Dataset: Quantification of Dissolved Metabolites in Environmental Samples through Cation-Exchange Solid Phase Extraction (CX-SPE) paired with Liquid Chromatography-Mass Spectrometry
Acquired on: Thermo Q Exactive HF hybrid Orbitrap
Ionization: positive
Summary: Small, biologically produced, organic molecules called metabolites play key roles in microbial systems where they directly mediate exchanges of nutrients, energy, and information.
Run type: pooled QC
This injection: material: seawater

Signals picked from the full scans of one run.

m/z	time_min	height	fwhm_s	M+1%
91.055	0.04	8.3e5	5	-
83.086	0.04	4.4e5	5	-
95.086	0.04	1.9e5	5	-
121.101	0.04	1.7e5	6	-
154.098	0.07	1.4e6	3	-
228.069	0.07	7.4e5	5	-
195.088	0.07	4.3e5	5	-
170.027	0.07	2.6e5	8	-
98.072	0.09	2.3e7	3	-
124.087	0.09	1.7e7	3	-
87.092	0.09	1.2e7	4	-
85.077	0.09	9.2e6	3	-
101.071	0.09	5.6e6	3	-
85.040	0.09	5.6e6	3	-
99.056	0.09	5.1e6	3	-
83.061	0.09	4.9e6	3	-
90.092	0.09	4.8e6	6	-
112.087	0.09	3.2e6	3	-
81.045	0.09	3.2e6	4	-
103.087	0.09	2.7e6	5	-
113.071	0.09	2.7e6	6	-
137.082	0.09	2.6e6	3	-
140.082	0.09	1.8e6	3	-
68.050	0.09	1.2e6	4	-
76.040	0.09	1.2e6	5	-
123.079	0.09	1.1e6	4	-
122.072	0.09	1.0e6	3	-
75.056	0.09	9.6e5	4	-
126.066	0.09	9.4e5	3	-
110.072	0.09	8.7e5	3	-
89.072	0.09	8.5e5	3	-
95.061	0.09	8.4e5	4	-
167.093	0.09	8.1e5	3	-
72.045	0.09	7.4e5	4	-
61.040	0.09	6.9e5	6	-
128.082	0.09	6.4e5	3	-
117.066	0.09	5.9e5	3	-
69.045	0.09	5.8e5	4	-
117.103	0.09	5.8e5	5	-
163.098	0.09	5.7e5	4	-
